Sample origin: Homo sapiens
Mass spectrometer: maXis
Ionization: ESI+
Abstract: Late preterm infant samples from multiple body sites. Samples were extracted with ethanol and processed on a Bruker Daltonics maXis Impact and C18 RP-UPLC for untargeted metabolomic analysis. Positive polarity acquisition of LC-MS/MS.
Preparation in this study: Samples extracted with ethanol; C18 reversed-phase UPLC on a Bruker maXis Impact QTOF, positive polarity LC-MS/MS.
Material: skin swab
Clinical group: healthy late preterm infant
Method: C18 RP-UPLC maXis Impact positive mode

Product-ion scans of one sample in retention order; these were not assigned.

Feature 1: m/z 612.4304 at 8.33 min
major | 612.4285
minor | 269.1397 / 283.2683 / 315.1039 / 317.1799 / 337.1177 / 609.3444 / 609.4190 / 610.3613

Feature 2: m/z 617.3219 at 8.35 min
major | 259.0417 / 269.1463 / 315.1046 / 389.1808 / 393.9818 / 413.9868 / 476.0005 / 477.9946 / 540.0197 / 543.2456 / 558.0293 / 613.9331 / 614.4435 / 615.4357 / 617.3207
minor | 135.1186 / 167.0717 / 177.0333 / 179.0738 / 195.0676 / 275.0364 / 291.9453 / 316.1117 / 317.1832 / 331.1039 / 333.1201 / 337.1068 / 351.9690 / 395.9798 / 415.9831 / 455.9961 / 487.1822 / 488.1822 / 561.2683 / 562.2665 / 563.2619

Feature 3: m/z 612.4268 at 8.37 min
major | 612.4277
minor | 259.0370 / 269.1449 / 315.1028 / 317.1837 / 331.2205 / 337.1131 / 389.1833 / 609.3192 / 609.4202 / 610.4367

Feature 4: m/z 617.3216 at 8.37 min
major | 179.0716 / 259.0395 / 269.1411 / 315.1043 / 389.1777 / 393.9794 / 413.9881 / 415.9816 / 455.9974 / 476.0021 / 477.9992 / 540.0156 / 558.0310 / 561.2526 / 613.9302 / 614.4575 / 615.4401 / 617.3195
minor | 202.9718 / 260.0437 / 275.0407 / 289.9533 / 291.9476 / 316.1021 / 317.1792 / 329.9637 / 331.9591 / 333.1131 / 353.9638 / 371.9814 / 390.1898 / 457.9937 / 487.1848 / 543.2446 / 562.2537 / 613.4341

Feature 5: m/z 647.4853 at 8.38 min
major | 337.1127 / 338.1149 / 647.4855
minor | 519.2651 / 645.4349

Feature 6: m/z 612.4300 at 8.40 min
major | 612.4271
minor | 315.0945 / 337.1141 / 459.2891 / 505.2937 / 609.3464 / 609.4202

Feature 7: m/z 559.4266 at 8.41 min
major | 559.4319
minor | 557.4076

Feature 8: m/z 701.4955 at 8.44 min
major | 701.4979
minor | 184.0729 / 699.4653 / 699.5139

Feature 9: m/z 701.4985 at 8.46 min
major | 701.4979
minor | 337.1130 / 365.1421 / 699.4127 / 699.4846

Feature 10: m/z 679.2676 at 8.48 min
major | 337.1116 / 338.1175 / 365.1446 / 366.1470
minor | 367.1483 / 677.4759

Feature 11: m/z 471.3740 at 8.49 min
major | 469.3675 / 471.3735
minor | 307.1114

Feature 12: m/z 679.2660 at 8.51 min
major | 337.1123 / 365.1439 / 366.1482
minor | 309.2885 / 338.1150 / 365.0848 / 367.1492 / 677.4241 / 677.4598

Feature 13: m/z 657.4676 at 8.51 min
major | 339.1249 / 657.4694
minor | 581.3589 / 655.4240

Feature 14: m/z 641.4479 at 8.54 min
major | 641.4486
minor | 305.1629 / 325.2074 / 337.1143 / 338.1150 / 638.4188 / 639.4028

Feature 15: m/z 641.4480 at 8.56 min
major | 641.4482
minor | 149.0628 / 233.1810 / 305.1645 / 325.2063 / 337.1137 / 389.2555 / 639.3860 / 639.4571 / 639.8994

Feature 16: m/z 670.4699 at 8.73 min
major | 670.4686
minor | 117.0911 / 365.1476 / 667.3853 / 667.4191 / 667.5098 / 667.5448 / 668.4234 / 668.5349

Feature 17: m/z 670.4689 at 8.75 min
major | 670.4675
minor | 157.1056 / 365.1440 / 447.3009 / 667.4146 / 667.5310 / 668.3991 / 668.4431 / 668.5268

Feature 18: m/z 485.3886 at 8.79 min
major | 485.3890
minor | 484.4105

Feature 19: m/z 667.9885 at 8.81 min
major | 117.0898 / 175.1374 / 186.1259 / 389.2560 / 664.4980 / 665.4507 / 665.4938

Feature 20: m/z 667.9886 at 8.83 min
major | 115.0768 / 175.1372 / 215.1530 / 407.2090 / 447.2959 / 505.3476 / 665.4760

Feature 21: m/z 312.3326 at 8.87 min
major | 105.0339 / 149.0620 / 312.3329
minor | 88.0753 / 149.0329 / 150.0647

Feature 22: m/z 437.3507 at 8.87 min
major | 437.3503
minor | 123.1191 / 145.1002 / 147.1155 / 151.0759 / 173.1335 / 177.1680 / 189.1691 / 215.1470 / 235.1771 / 287.2433 / 419.3408

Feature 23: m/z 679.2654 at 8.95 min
major | 337.1107 / 338.1121 / 365.1424 / 366.1454
minor | 108.0879 / 117.0930 / 157.1242 / 175.1370 / 365.0866 / 367.1534 / 677.4581

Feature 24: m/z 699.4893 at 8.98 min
major | 699.4883
minor | 157.1071 / 175.1359 / 184.0785 / 233.1750 / 337.1108 / 389.2658 / 447.3033 / 505.3452 / 696.4471 / 697.4842

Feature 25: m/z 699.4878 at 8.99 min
major | 699.4874
minor | 117.0914 / 157.0987 / 184.0741 / 186.1263 / 331.2162 / 337.1130 / 389.2519 / 447.2950 / 505.3511 / 561.3727 / 563.3888 / 621.4287 / 679.4651 / 681.6802 / 696.4674 / 697.4891

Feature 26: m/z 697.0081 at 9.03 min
major | 157.1026 / 175.1367 / 186.1286 / 331.2167 / 337.1125 / 384.3350 / 389.2577 / 401.3657 / 447.3036 / 505.3393 / 563.3911 / 665.6082 / 693.4639 / 694.4798 / 695.4719

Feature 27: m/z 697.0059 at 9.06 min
major | 384.3327 / 385.3384 / 401.3588 / 665.6096
minor | 105.0705 / 131.0848 / 337.1092 / 355.3059 / 367.3045 / 666.6212 / 693.4625 / 694.4678 / 695.4826

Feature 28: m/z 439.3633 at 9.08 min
major | 439.3642
minor | 123.1201 / 133.1010 / 135.0806 / 137.1358 / 149.0970 / 149.1307 / 175.1518 / 185.1401 / 233.1923 / 247.2034 / 287.2441 / 301.2183

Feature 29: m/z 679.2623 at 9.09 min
major | 337.1109 / 338.1146 / 365.1416 / 366.1436 / 381.3897 / 645.6399
minor | 87.0450 / 100.1134 / 108.0842 / 364.3646 / 367.1440 / 382.3923 / 646.6418 / 663.6423 / 677.4471

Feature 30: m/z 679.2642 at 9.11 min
major | 337.1111 / 338.1118 / 365.1416 / 366.1461 / 381.3899 / 645.6412
minor | 117.0899 / 175.1375 / 364.3604 / 367.1513 / 382.3915 / 646.6437 / 677.4622

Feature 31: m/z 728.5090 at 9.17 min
major | 728.5084
minor | 117.0943 / 157.1064 / 175.1404 / 186.1256 / 313.2025 / 337.1174 / 389.2545 / 447.3029 / 563.3782 / 679.4726 / 724.9807 / 725.5079 / 725.8434 / 726.1774 / 726.5114 / 726.8428 / 726.9922

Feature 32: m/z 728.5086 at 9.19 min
major | 728.5090
minor | 117.0909 / 157.1068 / 175.1394 / 186.1277 / 233.1799 / 337.1120 / 389.2604 / 447.3006 / 505.3390 / 563.3871 / 564.3905 / 621.4270 / 622.4403 / 679.4686 / 725.5088 / 725.6033 / 725.8395 / 726.1779 / 726.5150 / 726.8546

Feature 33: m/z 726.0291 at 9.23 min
major | 115.0729 / 117.0926 / 157.1066 / 186.1258 / 233.1789 / 337.1104 / 389.2176 / 447.2973 / 563.3734 / 621.4283 / 679.4633 / 723.4033 / 723.5032 / 724.4456

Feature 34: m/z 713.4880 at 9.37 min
major | 711.4439 / 713.4834
minor | 117.0883 / 137.1068 / 175.1354 / 233.1814 / 298.2859 / 337.1120 / 387.2482 / 389.2560 / 447.3099 / 467.3164 / 496.3258 / 505.3448 / 621.4296

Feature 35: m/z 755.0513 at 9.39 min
major | 117.0935 / 186.1282 / 233.1767 / 313.2019 / 389.2589 / 447.3051 / 448.3176 / 505.3373 / 563.3820 / 564.3900 / 621.4205 / 669.9290 / 679.4676 / 680.4697 / 737.5034

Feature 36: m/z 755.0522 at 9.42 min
major | 115.0751 / 117.0921 / 157.1012 / 175.1363 / 215.1489 / 233.1793 / 331.2135 / 447.3053 / 505.3474 / 506.3465 / 563.3832 / 621.4280 / 679.4662

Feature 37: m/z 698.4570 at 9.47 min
major | 698.4603
minor | 384.3323 / 675.4545 / 675.9576

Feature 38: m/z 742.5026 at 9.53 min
major | 742.5051
minor | 115.0778 / 175.1354 / 387.2425 / 447.3071 / 503.3169 / 505.3389

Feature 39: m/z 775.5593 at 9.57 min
major | 99.0803 / 108.0876 / 115.0769 / 117.0921 / 157.1060 / 175.1346 / 186.1255 / 233.1781 / 291.2227 / 313.2008 / 331.2163 / 387.2400 / 389.2551 / 390.2588 / 429.2945 / 445.2772 / 447.2978 / 448.3025 / 503.3257 / 505.3385 / 506.3477 / 561.3692 / 563.3841 / 564.3917 / 621.4278 / 622.4296 / 679.4665 / 680.4811 / 735.4997 / 737.5110 / 738.5142
minor | 59.0502 / 215.1482 / 332.2196 / 371.2424 / 619.4072

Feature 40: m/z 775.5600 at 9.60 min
major | 99.0802 / 108.0847 / 115.0773 / 117.0917 / 157.1040 / 157.1217 / 175.1347 / 186.1248 / 215.1496 / 233.1761 / 234.1814 / 313.1996 / 331.2144 / 371.2432 / 387.2426 / 389.2549 / 390.2566 / 445.2843 / 447.2992 / 448.2996 / 503.3244 / 505.3392 / 506.3439 / 545.3710 / 561.3671 / 563.3843 / 564.3831 / 619.4102 / 621.4236 / 622.4313 / 677.4521 / 679.4683 / 680.4752 / 737.5133 / 738.5130
minor | 291.2271
